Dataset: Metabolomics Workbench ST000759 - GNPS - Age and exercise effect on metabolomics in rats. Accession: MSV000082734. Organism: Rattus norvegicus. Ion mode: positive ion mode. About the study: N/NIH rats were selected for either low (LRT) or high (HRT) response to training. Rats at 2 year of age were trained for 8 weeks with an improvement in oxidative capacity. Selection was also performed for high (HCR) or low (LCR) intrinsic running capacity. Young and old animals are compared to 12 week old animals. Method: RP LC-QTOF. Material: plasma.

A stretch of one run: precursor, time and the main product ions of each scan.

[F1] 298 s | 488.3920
# above 33% of base peak
327.253
# 8-33%
88.113 169.048 359.209 439.349 470.366 471.334
# below 8%
57.072 98.097 133.087 165.095 203.112 233.191 411.355 428.014 428.356 446.374 471.357

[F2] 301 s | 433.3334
# above 33% of base peak
149.025 433.327
# 8-33%
71.088 85.103 155.072 293.177
# below 8%
57.072 88.110 141.162 167.065 275.174 289.185 294.866 336.310 350.184 373.080 416.264 416.345

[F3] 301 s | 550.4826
# above 33% of base peak
88.114 490.254 550.482
# 8-33%
317.109 318.113 378.137
# below 8%
88.077 100.111 204.978 221.096 413.272 489.242 489.263 490.214 533.402

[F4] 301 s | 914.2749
# above 33% of base peak
309.279 914.273
# 8-33%
908.596
# below 8%
133.085 239.149 283.169 309.184 310.283 310.297 375.204 419.233 507.287 608.460 854.470 902.912 908.421 908.925 911.346

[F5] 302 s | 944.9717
# above 33% of base peak
944.966
# 8-33%
309.278
# below 8%
133.087 177.111 221.132 310.279 327.199 371.224 415.253 609.467 652.495 882.776 933.637 938.953 939.255 939.282 939.321 939.622

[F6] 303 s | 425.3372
# above 33% of base peak
239.151 240.150 408.341
# 8-33%
88.110 102.135 133.088 172.980 255.138 365.014 369.245
# below 8%
163.151 233.037 324.184 365.331

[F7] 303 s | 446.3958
# above 33% of base peak
165.090 428.392 429.373
# below 8%
71.089 125.132 137.096 139.073 140.080 149.094 164.107 177.092 179.109 205.124 290.292 308.308 411.357 418.387

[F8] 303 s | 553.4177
# above 33% of base peak
59.062 553.415
# 8-33%
466.422 493.243 523.367
# below 8%
88.111 100.110 163.126 413.268 536.455

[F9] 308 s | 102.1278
# above 33% of base peak
60.048 60.084 102.130
# below 8%
58.068

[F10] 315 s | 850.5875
# above 33% of base peak
832.584 850.591
# 8-33%
184.073
# below 8%
309.281 643.426 667.475 707.571 723.541 791.478 791.529 819.507 832.510

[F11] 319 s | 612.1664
# above 33% of base peak
281.051 297.084 355.068 612.165
# 8-33%
207.032 223.063 373.077 595.135
# below 8%
266.998 299.057 357.064 371.103 400.985 457.000 487.059

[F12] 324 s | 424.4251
# above 33% of base peak
59.063 239.149 407.333 424.422
# 8-33%
133.088 295.107 364.253 407.299 407.358
# below 8%
59.087 89.059 127.079 149.024 151.100 195.123 324.330 325.299 337.225

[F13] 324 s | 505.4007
# above 33% of base peak
59.064 505.401
# 8-33%
167.071 432.363
# below 8%
89.123 115.085 115.093 149.026 165.093 259.161 418.231 487.358 487.389

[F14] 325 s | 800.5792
# above 33% of base peak
184.073 617.454 741.447
# 8-33%
392.289
# below 8%
393.292 595.471

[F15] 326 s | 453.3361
# above 33% of base peak
453.333
# 8-33%
187.038 435.384
# below 8%
60.082 88.113 102.126 133.096 162.134 239.148 288.867 333.142 352.356 366.249 392.892 393.099 407.360 417.376 435.366

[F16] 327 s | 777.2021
# above 33% of base peak
281.052 282.050 341.017 342.017 355.071 356.069 371.101 372.103 429.090 430.090 445.121 446.121 504.108 742.198
# 8-33%
223.064 266.996 297.083 503.107

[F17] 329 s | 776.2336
# above 33% of base peak
355.070 371.101 776.232
# 8-33%
281.051 341.017 429.089 445.118 503.108 741.193
# below 8%
207.032 223.063 266.997 297.083 389.111 415.037 519.140 593.455 717.446

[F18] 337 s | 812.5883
# above 33% of base peak
754.540 812.583
# 8-33%
184.073 752.520
# below 8%
627.529 693.450

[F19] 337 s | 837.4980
# above 33% of base peak
752.521 837.494
# 8-33%
577.518
# below 8%
165.090 184.073 429.375 430.377 491.296 547.470 569.453 652.537 693.447 779.542 793.523

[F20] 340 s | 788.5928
# above 33% of base peak
730.537 788.582
# 8-33%
184.073
# below 8%
729.448

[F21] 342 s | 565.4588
# above 33% of base peak
489.393 565.458
# 8-33%
59.063 429.359
# below 8%
175.140 373.306 429.381 487.416 505.239 505.436 547.440

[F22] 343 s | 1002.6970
# above 33% of base peak
1002.691
# 8-33%
309.280 994.178
# below 8%
221.140 353.308 415.255 509.203 591.444 595.467 778.532 802.520 958.488 971.501 985.667 999.456 999.508

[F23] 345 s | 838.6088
# above 33% of base peak
780.554
# 8-33%
184.073 838.605

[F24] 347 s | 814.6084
# above 33% of base peak
756.555
# 8-33%
184.073
# below 8%
631.470 755.464

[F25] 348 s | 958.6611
# above 33% of base peak
958.668
# 8-33%
309.280 950.155
# below 8%
133.085 184.068 353.303 375.200 419.213 503.398 635.482 727.566 806.567 830.541 830.574 831.572 941.543 950.210 953.271

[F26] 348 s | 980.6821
# above 33% of base peak
980.677
# 8-33%
309.278 972.166
# below 8%
89.058 133.084 184.075 221.136 309.304 703.568 725.540 780.547 880.576 963.502

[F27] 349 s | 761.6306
# above 33% of base peak
703.577
# 8-33%
184.074 761.621

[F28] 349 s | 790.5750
# above 33% of base peak
184.073 703.573
# 8-33%
607.470 731.465
# below 8%
561.413 649.510 756.555 778.533 782.574 783.582

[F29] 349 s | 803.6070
# above 33% of base peak
184.074 413.267 620.475 744.467
# 8-33%
619.464 743.458 745.552
# below 8%
503.292 598.493 745.571

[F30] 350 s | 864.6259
# above 33% of base peak
806.570
# 8-33%
184.073
